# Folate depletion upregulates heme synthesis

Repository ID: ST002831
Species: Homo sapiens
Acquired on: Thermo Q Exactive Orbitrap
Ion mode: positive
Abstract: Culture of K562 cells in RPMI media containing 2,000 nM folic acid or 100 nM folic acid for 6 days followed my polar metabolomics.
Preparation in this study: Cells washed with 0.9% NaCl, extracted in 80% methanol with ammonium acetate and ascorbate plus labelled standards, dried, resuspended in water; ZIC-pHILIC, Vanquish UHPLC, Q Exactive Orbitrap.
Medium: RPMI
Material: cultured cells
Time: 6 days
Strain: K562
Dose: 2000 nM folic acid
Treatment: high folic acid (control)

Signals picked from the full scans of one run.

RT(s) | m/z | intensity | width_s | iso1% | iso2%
554 | 84.045 | 3.2e7 | 13 | 5 | -
554 | 101.071 | 1.0e7 | 15 | 4 | -
554 | 148.074 | 3.9e6 | 15 | - | -
554 | 171.077 | 2.0e6 | 15 | - | -
556 | 169.059 | 4.8e6 | 17 | 7 | -
556 | 130.046 | 3.2e6 | 11 | - | -
556 | 147.071 | 2.7e6 | 11 | - | -
556 | 131.047 | 1.9e6 | 15 | - | -
556 | 249.108 | 1.8e6 | 22 | - | -
563 | 133.061 | 2.8e7 | 9 | 4 | 1
563 | 87.055 | 2.9e6 | 13 | - | -
563 | 116.034 | 1.8e6 | 13 | - | -
565 | 90.055 | 7.5e6 | 11 | 3 | -
565 | 86.060 | 2.2e6 | 6 | - | -
571 | 308.091 | 4.5e8 | 12 | 11 | 4
571 | 104.071 | 3.3e7 | 13 | 5 | -
571 | 330.073 | 1.2e7 | 15 | 10 | 2
571 | 87.044 | 9.5e6 | 11 | 5 | -
571 | 179.049 | 8.8e6 | 13 | 6 | 4
571 | 86.060 | 7.6e6 | 8 | 5 | -
571 | 615.175 | 4.3e6 | 11 | 28 | 9
571 | 233.059 | 3.3e6 | 13 | 10 | 5
573 | 478.113 | 3.3e6 | 13 | 21 | -
573 | 308.106 | 2.0e6 | 11 | - | -
576 | 146.165 | 2.1e6 | 38 | - | -
578 | 399.145 | 1.8e7 | 13 | 15 | 4
578 | 491.158 | 2.9e6 | 11 | - | -
578 | 513.140 | 2.0e6 | 11 | - | -
580 | 76.039 | 2.7e6 | 13 | - | -
582 | 148.061 | 2.3e8 | 13 | 5 | 1
582 | 102.055 | 1.3e7 | 13 | 3 | -
582 | 216.063 | 1.1e7 | 15 | 7 | -
582 | 125.000 | 7.3e6 | 19 | - | -
582 | 106.050 | 6.5e6 | 15 | - | -
582 | 184.062 | 5.2e6 | 13 | - | -
582 | 184.086 | 2.9e6 | 21 | - | -
582 | 98.984 | 2.0e6 | 28 | - | -
584 | 184.074 | 1.8e9 | 17 | 5 | 1
584 | 367.139 | 1.9e8 | 15 | 11 | 2
584 | 84.045 | 1.5e7 | 15 | 7 | -
584 | 176.056 | 4.2e6 | 13 | - | -
584 | 399.130 | 2.5e6 | 11 | - | -
584 | 158.045 | 2.1e6 | 13 | - | -
586 | 206.055 | 6.6e6 | 26 | - | -
586 | 185.071 | 5.5e6 | 17 | - | -
586 | 184.006 | 3.6e6 | 15 | - | -
586 | 550.207 | 2.7e6 | 13 | 28 | -
586 | 184.060 | 2.7e6 | 11 | - | -
588 | 184.066 | 1.3e7 | 19 | - | -
590 | 427.106 | 4.2e6 | 19 | 19 | -
593 | 184.083 | 6.8e6 | 24 | - | -
595 | 134.045 | 2.3e7 | 11 | 5 | -
595 | 116.034 | 3.1e6 | 13 | - | -
597 | 262.051 | 1.9e7 | 43 | 4 | 3
601 | 428.037 | 7.6e6 | 15 | 10 | 4
603 | 339.070 | 6.0e6 | 13 | 9 | 3
603 | 120.066 | 2.4e6 | 9 | - | -
608 | 608.090 | 1.2e7 | 15 | 21 | 6
608 | 245.113 | 3.8e6 | 15 | 9 | -
608 | 184.066 | 3.0e6 | 13 | - | -
608 | 138.055 | 2.5e6 | 11 | 10 | -
610 | 258.110 | 1.5e7 | 9 | 8 | -
610 | 204.087 | 7.0e6 | 13 | 10 | -
612 | 104.107 | 1.2e8 | 15 | 0 | -
612 | 166.071 | 6.4e7 | 22 | 6 | -
612 | 105.111 | 7.1e6 | 17 | 2 | -
621 | 231.098 | 2.3e6 | 13 | 10 | -
623 | 265.112 | 1.1e7 | 35 | 12 | 4
625 | 241.031 | 4.0e6 | 13 | 5 | -
625 | 156.077 | 2.1e6 | 45 | - | -
627 | 146.165 | 4.0e6 | 17 | 8 | -
627 | 122.071 | 3.2e6 | 33 | 6 | -
629 | 230.066 | 1.9e6 | 24 | 10 | -
634 | 130.050 | 1.0e7 | 9 | 5 | -
634 | 258.110 | 1.0e7 | 9 | 7 | -
636 | 338.077 | 2.1e6 | 15 | 8 | -
642 | 335.074 | 1.9e6 | 13 | 10 | -
647 | 223.075 | 6.5e6 | 11 | 7 | 5
649 | 308.091 | 2.0e7 | 36 | 11 | 4
649 | 203.053 | 1.5e7 | 9 | 6 | -
649 | 322.070 | 1.8e6 | 11 | 12 | -
649 | 383.116 | 1.8e6 | 9 | - | -
651 | 246.061 | 6.1e6 | 15 | 11 | -
653 | 136.062 | 3.4e6 | 9 | - | -
655 | 508.004 | 7.0e7 | 15 | 11 | 3
655 | 529.972 | 6.7e6 | 15 | 24 | 17
655 | 545.951 | 2.8e6 | 15 | 13 | -
660 | 287.064 | 5.0e6 | 15 | 7 | -
660 | 186.016 | 2.2e6 | 13 | - | -
664 | 405.010 | 7.8e6 | 15 | 9 | 3
664 | 584.089 | 2.3e6 | 15 | 17 | 6
664 | 422.036 | 2.1e6 | 17 | 9 | -
666 | 621.319 | 3.4e6 | 28 | - | -
666 | 351.067 | 2.8e6 | 15 | 12 | -
666 | 621.570 | 2.2e6 | 30 | - | -
668 | 621.444 | 2.8e6 | 28 | - | -
670 | 291.130 | 4.4e6 | 13 | 11 | -
670 | 710.078 | 4.3e6 | 28 | - | -
670 | 709.935 | 4.1e6 | 28 | - | -
670 | 709.792 | 3.0e6 | 28 | - | -
670 | 710.221 | 2.6e6 | 32 | - | -
670 | 621.194 | 2.2e6 | 28 | 67 | -
677 | 305.098 | 1.3e7 | 13 | 12 | 2
677 | 148.061 | 7.1e6 | 15 | 6 | -
677 | 327.080 | 5.3e6 | 13 | 12 | -
677 | 350.156 | 2.4e6 | 15 | 16 | -
679 | 375.115 | 1.4e7 | 13 | 14 | 3
679 | 427.095 | 5.4e6 | 13 | 14 | 8
681 | 712.363 | 1.8e6 | 26 | - | -
683 | 277.103 | 3.0e6 | 13 | 12 | -
690 | 242.642 | 8.0e6 | 20 | 22 | -
697 | 340.081 | 6.2e6 | 13 | 11 | 4
699 | 169.097 | 3.0e6 | 26 | 9 | -
707 | 613.159 | 3.9e7 | 13 | 25 | 9
707 | 635.142 | 2.7e6 | 13 | 24 | 9
710 | 307.083 | 4.1e7 | 15 | 25 | -
710 | 308.082 | 2.8e6 | 15 | 20 | -
714 | 263.087 | 3.2e6 | 15 | 12 | -
714 | 245.077 | 1.9e6 | 15 | 12 | -
718 | 484.976 | 1.4e7 | 15 | 10 | 3
718 | 502.003 | 5.5e6 | 15 | 10 | 4
718 | 506.944 | 2.3e6 | 15 | 22 | 16
723 | 212.095 | 1.2e7 | 159 | 7 | -
723 | 276.196 | 3.2e6 | 524 | 18 | 2
727 | 322.993 | 1.6e7 | 15 | 6 | 2
727 | 341.003 | 4.7e6 | 17 | 7 | 3
734 | 215.016 | 2.3e6 | 15 | 6 | -
738 | 483.992 | 4.9e6 | 17 | 10 | 3
751 | 189.160 | 1.9e6 | 18 | 9 | -
764 | 146.165 | 3.0e6 | 18 | 6 | -
766 | 116.071 | 2.5e6 | 20 | 6 | -
766 | 133.097 | 2.3e6 | 20 | 5 | -
780 | 523.999 | 4.0e6 | 18 | 11 | 3
780 | 308.091 | 1.9e6 | 15 | - | -
806 | 137.071 | 8.1e7 | 35 | 8 | -
812 | 322.077 | 9.6e6 | 13 | 12 | 3
812 | 344.059 | 6.9e6 | 11 | 12 | 2
832 | 246.181 | 5.1e6 | 22 | 11 | -
839 | 147.113 | 9.1e6 | 20 | 6 | 1
839 | 130.087 | 6.2e6 | 20 | 6 | -
863 | 146.165 | 3.9e6 | 153 | - | -
871 | 175.119 | 1.9e8 | 26 | 6 | -
876 | 176.117 | 2.6e6 | 28 | 6 | -
878 | 185.127 | 3.2e6 | 28 | - | -
878 | 158.093 | 2.1e6 | 26 | - | -
882 | 118.086 | 2.6e6 | 254 | 7 | -
1077 | 158.166 | 4.6e6 | 85 | - | -
1125 | 128.954 | 5.8e7 | 7 | - | -
1136 | 296.918 | 2.8e6 | 26 | - | -
1138 | 128.954 | 2.9e8 | 15 | - | -
1138 | 508.847 | 5.4e6 | 21 | 9 | 2
1138 | 614.811 | 4.2e6 | 19 | - | -
1138 | 486.865 | 3.3e6 | 23 | - | -
1138 | 676.811 | 2.8e6 | 21 | - | -
1138 | 466.842 | 1.9e6 | 19 | - | -
1138 | 519.840 | 1.8e6 | 19 | - | -
1138 | 393.864 | 1.8e6 | 21 | - | -
1140 | 234.918 | 9.5e7 | 26 | 2 | 1
1140 | 274.910 | 8.3e7 | 23 | 2 | 2
1140 | 340.882 | 5.3e7 | 23 | 4 | 2
1140 | 380.875 | 3.5e7 | 23 | 3 | 2
1140 | 446.847 | 2.8e7 | 23 | 5 | -
1140 | 168.946 | 2.4e7 | 30 | 2 | 1
1140 | 486.839 | 1.5e7 | 21 | 5 | 5
1140 | 552.812 | 1.4e7 | 21 | 6 | 4
1140 | 424.865 | 9.2e6 | 23 | 7 | 3
1140 | 402.883 | 8.0e6 | 23 | 6 | 3
1140 | 658.775 | 5.6e6 | 19 | 8 | 4
1140 | 530.830 | 5.5e6 | 19 | 6 | 3
1140 | 592.803 | 5.3e6 | 19 | 8 | 13
1140 | 636.793 | 4.6e6 | 19 | - | -
1140 | 592.829 | 3.9e6 | 21 | 15 | 3
1140 | 314.903 | 3.8e6 | 23 | - | -
1140 | 570.847 | 3.4e6 | 21 | 6 | -
1140 | 698.793 | 2.8e6 | 19 | - | -
1140 | 654.830 | 2.5e6 | 21 | 13 | -
1140 | 720.776 | 2.4e6 | 19 | 13 | -
1140 | 764.739 | 2.3e6 | 19 | - | -
1140 | 128.949 | 2.1e6 | 15 | - | -
1140 | 435.856 | 2.0e6 | 23 | - | -
1140 | 782.776 | 2.0e6 | 19 | 8 | -
1140 | 128.958 | 2.0e6 | 26 | - | -
1140 | 541.820 | 1.9e6 | 19 | - | -
1140 | 804.760 | 1.7e6 | 19 | 13 | -
1142 | 318.900 | 7.9e6 | 23 | - | -
1142 | 208.939 | 5.1e6 | 26 | - | -
1142 | 129.957 | 3.5e6 | 28 | - | -
1142 | 252.928 | 2.7e6 | 26 | - | -
1142 | 128.959 | 2.4e6 | 28 | - | -
1142 | 464.883 | 2.2e6 | 23 | - | -
1142 | 358.893 | 2.0e6 | 21 | - | -
1142 | 130.958 | 1.9e6 | 28 | - | -
1168 | 118.086 | 1.7e6 | 54 | - | -
1170 | 144.928 | 6.2e6 | 15 | 1 | 8
1179 | 178.874 | 6.7e6 | 9 | - | -
1181 | 160.902 | 1.4e7 | 20 | 1 | 14
1183 | 298.814 | 2.6e6 | 20 | 3 | 28
1185 | 176.876 | 3.6e7 | 20 | 1 | 22
1185 | 94.930 | 8.6e6 | 15 | - | -
1185 | 232.842 | 2.0e6 | 17 | - | -
1188 | 314.788 | 3.5e6 | 17 | 2 | 37
